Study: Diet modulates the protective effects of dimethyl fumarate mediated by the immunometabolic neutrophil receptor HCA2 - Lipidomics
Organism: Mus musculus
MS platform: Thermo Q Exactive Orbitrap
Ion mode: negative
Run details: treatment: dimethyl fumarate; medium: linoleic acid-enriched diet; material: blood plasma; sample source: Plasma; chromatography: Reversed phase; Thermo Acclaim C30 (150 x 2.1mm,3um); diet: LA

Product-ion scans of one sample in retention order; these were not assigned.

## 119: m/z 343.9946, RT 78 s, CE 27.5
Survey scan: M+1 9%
Tall [50-100%] at m/z 256.016, 300.006, 343.996.
Medium [15-50%] at m/z 103.921, 227.985, 232.029.
Short [0-15%] at m/z 104.929, 130.960, 154.052, 158.964, 164.074, 245.995, 274.025, 325.141.

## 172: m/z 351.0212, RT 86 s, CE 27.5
Tall [50-100%] at m/z 269.991, 305.007, 307.032.
Medium [15-50%] at m/z 227.983, 243.030, 267.975, 323.019, 325.033.
Short [0-15%] at m/z 209.056, 216.019, 225.019, 258.030, 293.015, 297.003.

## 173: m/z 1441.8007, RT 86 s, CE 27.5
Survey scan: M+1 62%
Tall [50-100%] at m/z 206.177, 235.982, 287.684, 305.135, 339.059, 365.006, 400.096, 425.021, 536.378, 572.548, 1218.633.

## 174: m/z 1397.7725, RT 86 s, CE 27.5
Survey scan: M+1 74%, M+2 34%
Tall [50-100%] at m/z 233.221, 793.852, 808.846, 1022.506, 1027.401, 1362.888.

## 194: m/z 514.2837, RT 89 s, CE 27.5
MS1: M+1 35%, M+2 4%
Tall [50-100%] at m/z 514.284.
Short [0-15%] at m/z 57.145, 91.973, 91.978.

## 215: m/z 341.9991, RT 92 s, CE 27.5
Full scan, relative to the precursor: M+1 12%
Tall [50-100%] at m/z 298.010, 341.999.
Medium [15-50%] at m/z 91.976, 101.926, 124.009, 156.968, 225.989, 254.020.
Short [0-15%] at m/z 62.015, 102.934, 151.905, 181.793, 244.001, 304.137.

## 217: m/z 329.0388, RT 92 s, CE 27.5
Tall [50-100%] at m/z 301.036, 311.020.
Medium [15-50%] at m/z 214.004, 283.025.
Short [0-15%] at m/z 171.104, 185.973, 187.988, 199.135, 201.114, 211.135, 241.060, 257.046, 267.030, 285.040.

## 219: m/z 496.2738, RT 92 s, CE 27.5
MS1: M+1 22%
Tall [50-100%] at m/z 496.272.
Medium [15-50%] at m/z 271.228.
Short [0-15%] at m/z 51.020, 77.001, 91.976, 135.002, 382.761, 386.001.

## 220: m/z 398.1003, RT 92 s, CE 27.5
Tall [50-100%] at m/z 72.993, 91.975.
Medium [15-50%] at m/z 59.014, 223.850, 264.068.

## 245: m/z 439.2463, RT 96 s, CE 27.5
Tall [50-100%] at m/z 90.994, 91.977, 320.172.

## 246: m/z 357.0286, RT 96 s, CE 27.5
Tall [50-100%] at m/z 357.030.
Short [0-15%] at m/z 67.895, 91.975, 100.040, 127.849, 190.245, 245.052, 247.895, 260.980, 285.045, 289.042, 298.125, 329.035.

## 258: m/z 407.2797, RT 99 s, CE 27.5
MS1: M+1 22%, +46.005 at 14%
Tall [50-100%] at m/z 407.280.

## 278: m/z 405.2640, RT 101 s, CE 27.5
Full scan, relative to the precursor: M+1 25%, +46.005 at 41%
Tall [50-100%] at m/z 405.265.
Short [0-15%] at m/z 66.959, 150.100.

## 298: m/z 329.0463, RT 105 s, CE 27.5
Tall [50-100%] at m/z 301.036, 311.020.
Medium [15-50%] at m/z 214.004, 231.012, 283.025.
Short [0-15%] at m/z 96.994, 155.016, 175.022, 201.115, 257.045, 267.031, 285.042, 309.041, 311.223.

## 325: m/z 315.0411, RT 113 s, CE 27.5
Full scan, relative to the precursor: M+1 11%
Tall [50-100%] at m/z 315.042.
Short [0-15%] at m/z 91.972, 91.977, 158.079, 174.000, 199.031, 206.094, 227.063, 229.041, 271.052, 289.063.

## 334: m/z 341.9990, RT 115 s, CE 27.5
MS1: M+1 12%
Tall [50-100%] at m/z 298.010, 342.001.
Medium [15-50%] at m/z 91.976, 101.926, 254.020.
Short [0-15%] at m/z 101.043, 156.968, 225.990, 244.000.

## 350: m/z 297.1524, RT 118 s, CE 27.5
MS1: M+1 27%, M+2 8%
Tall [50-100%] at m/z 297.153.
Short [0-15%] at m/z 91.974, 183.012, 262.132.

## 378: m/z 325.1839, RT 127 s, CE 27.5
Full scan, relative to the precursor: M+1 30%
Tall [50-100%] at m/z 325.185.
Short [0-15%] at m/z 66.968, 74.929, 91.976, 169.861.

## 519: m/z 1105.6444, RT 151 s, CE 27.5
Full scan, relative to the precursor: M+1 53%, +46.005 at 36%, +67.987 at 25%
Tall [50-100%] at m/z 253.218, 327.233, 478.295, 552.311.
Medium [15-50%] at m/z 91.976, 122.112, 224.071, 283.243, 303.235, 415.972, 628.738, 838.111.

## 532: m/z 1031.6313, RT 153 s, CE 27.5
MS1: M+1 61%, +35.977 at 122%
Tall [50-100%] at m/z 227.145, 253.217, 478.296, 1020.700.
Medium [15-50%] at m/z 134.899, 147.165, 179.212, 197.212, 206.847, 454.276.

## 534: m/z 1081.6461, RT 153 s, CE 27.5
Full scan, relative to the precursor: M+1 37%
Tall [50-100%] at m/z 253.218, 303.233, 478.294, 528.309.
Medium [15-50%] at m/z 91.976, 224.070.
Short [0-15%] at m/z 147.185, 231.154, 300.823, 324.915, 872.777.

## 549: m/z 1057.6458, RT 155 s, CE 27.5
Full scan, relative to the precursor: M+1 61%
Tall [50-100%] at m/z 253.218, 279.233, 478.295, 504.309.
Short [0-15%] at m/z 91.069, 91.973, 91.978, 104.965, 114.862, 224.070, 560.402, 590.020.

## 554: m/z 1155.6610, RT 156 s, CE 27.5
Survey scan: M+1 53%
Tall [50-100%] at m/z 91.974, 303.232, 327.233, 528.310, 552.307.
Medium [15-50%] at m/z 91.979, 158.890, 169.885, 224.070, 283.243, 422.437, 426.891, 803.471, 1109.081.

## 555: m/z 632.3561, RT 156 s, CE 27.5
Tall [50-100%] at m/z 89.025.
Short [0-15%] at m/z 91.975, 112.987, 197.948, 224.070, 303.232, 528.309, 552.379.

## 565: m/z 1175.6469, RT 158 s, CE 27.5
Tall [50-100%] at m/z 112.987.
Medium [15-50%] at m/z 91.974, 279.232.
Short [0-15%] at m/z 188.864.

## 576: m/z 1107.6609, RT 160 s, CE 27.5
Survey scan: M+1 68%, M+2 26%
Tall [50-100%] at m/z 279.233, 303.233, 504.310, 528.310.
Medium [15-50%] at m/z 224.070.
Short [0-15%] at m/z 78.960, 91.972, 91.979, 152.998, 242.080, 259.242.

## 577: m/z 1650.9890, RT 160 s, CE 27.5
Tall [50-100%] at m/z 279.233, 303.234, 504.311, 528.307.
Medium [15-50%] at m/z 179.522, 186.206, 286.788, 328.629, 376.357.
Short [0-15%] at m/z 114.180, 115.106, 120.158.

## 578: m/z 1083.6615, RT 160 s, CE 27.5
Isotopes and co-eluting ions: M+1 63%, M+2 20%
Tall [50-100%] at m/z 279.233, 504.310.
Short [0-15%] at m/z 224.070, 242.081.

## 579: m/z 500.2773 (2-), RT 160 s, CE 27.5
Tall [50-100%] at m/z 303.233.
Medium [15-50%] at m/z 196.039, 500.279.
Short [0-15%] at m/z 140.013, 214.049, 259.243.

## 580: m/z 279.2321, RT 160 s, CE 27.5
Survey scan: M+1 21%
Tall [50-100%] at m/z 279.233.
Short [0-15%] at m/z 91.974.

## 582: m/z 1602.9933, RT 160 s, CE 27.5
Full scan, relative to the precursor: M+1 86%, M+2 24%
Tall [50-100%] at m/z 279.233, 504.310.
Short [0-15%] at m/z 224.070, 242.081.

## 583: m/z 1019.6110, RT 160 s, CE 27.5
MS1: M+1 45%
Tall [50-100%] at m/z 303.233.
Medium [15-50%] at m/z 500.278.
Short [0-15%] at m/z 78.960, 91.977, 196.039, 205.197, 214.050, 259.243, 279.232, 500.347.

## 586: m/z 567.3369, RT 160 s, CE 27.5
Tall [50-100%] at m/z 280.237, 281.240.
Medium [15-50%] at m/z 279.233, 282.242, 507.319.
Short [0-15%] at m/z 91.973, 91.979, 224.070, 225.073, 226.074, 227.076, 449.302, 505.316, 506.316.

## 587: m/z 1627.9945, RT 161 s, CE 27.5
Tall [50-100%] at m/z 279.233, 504.311.
Medium [15-50%] at m/z 280.237, 303.233, 505.315, 528.312, 529.314.
Short [0-15%] at m/z 224.070, 304.237, 305.085, 381.212, 565.443, 568.370, 1284.749.

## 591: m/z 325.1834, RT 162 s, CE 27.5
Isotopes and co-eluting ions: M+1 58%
Tall [50-100%] at m/z 325.185.
Short [0-15%] at m/z 91.975, 112.933, 183.014, 188.221, 205.824.

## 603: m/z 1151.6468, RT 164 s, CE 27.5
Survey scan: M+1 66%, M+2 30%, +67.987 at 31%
Tall [50-100%] at m/z 112.987.
Medium [15-50%] at m/z 91.973, 279.233, 504.312.
Short [0-15%] at m/z 89.025, 91.979, 151.817, 237.794, 257.200, 698.781, 929.810, 953.495, 1036.869, 1056.426.

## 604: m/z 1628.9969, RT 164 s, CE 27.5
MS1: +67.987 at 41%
Tall [50-100%] at m/z 279.235, 504.311.
Medium [15-50%] at m/z 169.851, 245.043, 280.237, 305.250, 331.019, 505.310, 528.308, 530.326, 837.745, 1068.979, 1118.568, 1154.174.

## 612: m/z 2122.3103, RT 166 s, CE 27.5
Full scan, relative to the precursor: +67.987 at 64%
Tall [50-100%] at m/z 279.233, 504.309.
Medium [15-50%] at m/z 171.916, 197.940, 213.499, 250.164, 307.268, 315.087, 654.410, 704.798, 1741.226.

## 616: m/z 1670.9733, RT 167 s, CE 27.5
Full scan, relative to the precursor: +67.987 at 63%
Tall [50-100%] at m/z 155.401, 166.640, 201.125, 230.323, 247.089, 258.942, 274.537, 294.114, 504.306, 642.026, 798.259.
Medium [15-50%] at m/z 114.763, 126.216, 143.834.

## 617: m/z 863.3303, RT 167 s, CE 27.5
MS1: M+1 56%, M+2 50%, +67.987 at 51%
Tall [50-100%] at m/z 91.975.
Medium [15-50%] at m/z 85.141, 103.193, 155.863, 274.252.

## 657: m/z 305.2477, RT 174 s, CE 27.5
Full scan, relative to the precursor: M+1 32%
Tall [50-100%] at m/z 305.249.
Short [0-15%] at m/z 64.989, 91.974, 105.050.

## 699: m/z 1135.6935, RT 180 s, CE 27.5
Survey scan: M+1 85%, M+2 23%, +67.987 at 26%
Tall [50-100%] at m/z 305.249, 530.326.
Medium [15-50%] at m/z 91.974.
Short [0-15%] at m/z 162.074, 203.775, 224.072, 242.080, 268.272, 281.251, 293.018, 329.248, 573.888, 831.577, 1093.244.

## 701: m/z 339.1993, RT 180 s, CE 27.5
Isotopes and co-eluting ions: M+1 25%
Tall [50-100%] at m/z 339.200.
Short [0-15%] at m/z 68.093, 73.015, 91.977, 95.961, 183.013, 191.864, 239.268, 263.802, 296.342.

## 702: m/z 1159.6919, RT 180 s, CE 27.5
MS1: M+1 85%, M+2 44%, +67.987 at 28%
Tall [50-100%] at m/z 91.975, 305.250, 329.248, 530.323, 554.324.
Medium [15-50%] at m/z 86.053, 222.160, 242.223, 249.822, 281.932, 635.105, 779.308, 786.523, 885.558.

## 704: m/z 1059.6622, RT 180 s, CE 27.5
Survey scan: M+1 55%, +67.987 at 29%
Tall [50-100%] at m/z 255.233, 480.309, 504.310.
Medium [15-50%] at m/z 77.920, 91.978, 279.235.

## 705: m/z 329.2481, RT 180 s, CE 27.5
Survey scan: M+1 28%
Tall [50-100%] at m/z 91.974, 231.013, 329.249.
Medium [15-50%] at m/z 68.883, 96.994, 102.040, 155.016, 167.175, 175.022, 235.900, 301.036, 309.041.

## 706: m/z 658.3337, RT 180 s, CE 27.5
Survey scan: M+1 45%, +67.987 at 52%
Tall [50-100%] at m/z 89.025, 91.974.
Medium [15-50%] at m/z 95.118, 112.986, 190.969, 352.375, 352.417.
Short [0-15%] at m/z 73.910.

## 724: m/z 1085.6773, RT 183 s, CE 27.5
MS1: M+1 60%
Tall [50-100%] at m/z 255.233, 305.249, 480.309, 530.326.
Medium [15-50%] at m/z 91.975.
Short [0-15%] at m/z 224.070, 242.080, 279.235, 305.213.

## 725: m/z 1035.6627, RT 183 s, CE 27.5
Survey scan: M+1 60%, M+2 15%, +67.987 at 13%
Tall [50-100%] at m/z 255.233, 480.309.
Short [0-15%] at m/z 224.070, 242.080.

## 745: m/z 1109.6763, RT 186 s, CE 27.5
Tall [50-100%] at m/z 91.975, 255.234, 480.311.
Medium [15-50%] at m/z 86.050, 95.062, 166.216, 224.072, 282.180, 329.250, 357.661, 554.328, 933.174, 958.841.
Short [0-15%] at m/z 106.876.

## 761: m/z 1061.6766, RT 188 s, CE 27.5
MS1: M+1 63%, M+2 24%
Tall [50-100%] at m/z 255.233, 281.249, 480.310.
Medium [15-50%] at m/z 506.325.
Short [0-15%] at m/z 91.977, 224.070, 242.080.

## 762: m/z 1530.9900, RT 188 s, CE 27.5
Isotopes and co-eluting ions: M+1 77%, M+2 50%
Tall [50-100%] at m/z 255.233, 480.310.
Short [0-15%] at m/z 224.070, 540.331.

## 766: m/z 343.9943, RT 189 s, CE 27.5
Tall [50-100%] at m/z 300.005, 343.996.
Medium [15-50%] at m/z 91.976, 103.921, 227.985, 256.017.
Short [0-15%] at m/z 93.129, 102.986, 254.011, 271.973.

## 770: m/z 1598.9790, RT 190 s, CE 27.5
Tall [50-100%] at m/z 112.987, 480.311.
Medium [15-50%] at m/z 255.233, 324.127, 657.039, 734.734, 805.019.
Short [0-15%] at m/z 113.522, 132.065, 151.638, 168.793, 184.163.

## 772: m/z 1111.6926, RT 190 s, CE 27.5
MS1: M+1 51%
Tall [50-100%] at m/z 281.249, 305.249, 506.325, 530.327.
Medium [15-50%] at m/z 91.972, 91.978, 224.070, 331.266.
Short [0-15%] at m/z 255.234, 287.802, 480.307, 556.339, 680.638, 921.059.

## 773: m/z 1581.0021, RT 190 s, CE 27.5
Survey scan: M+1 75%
Tall [50-100%] at m/z 255.233, 480.310.
Medium [15-50%] at m/z 305.249, 530.325.
Short [0-15%] at m/z 130.119, 171.733, 172.510, 189.498, 195.206, 294.717, 464.208.

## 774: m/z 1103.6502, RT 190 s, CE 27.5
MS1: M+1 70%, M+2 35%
Tall [50-100%] at m/z 112.987.
Medium [15-50%] at m/z 91.975, 255.234.
Short [0-15%] at m/z 155.946, 195.905, 197.941, 240.902, 325.745, 480.311, 566.449, 628.609.

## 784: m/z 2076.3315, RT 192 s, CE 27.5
Tall [50-100%] at m/z 255.233, 480.308, 494.544, 1032.339.
Medium [15-50%] at m/z 270.123, 280.337, 308.013, 317.429, 389.192, 413.425, 471.490.

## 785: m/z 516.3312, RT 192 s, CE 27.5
Tall [50-100%] at m/z 288.293.
Medium [15-50%] at m/z 516.335.
Short [0-15%] at m/z 55.025, 56.071, 91.972, 91.977, 144.184, 152.997, 290.300, 291.307, 359.702, 440.874.

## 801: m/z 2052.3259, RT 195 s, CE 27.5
Tall [50-100%] at m/z 229.111, 255.234, 415.383, 480.308, 485.975, 860.267, 1201.974.
Medium [15-50%] at m/z 156.007, 172.136, 173.244.
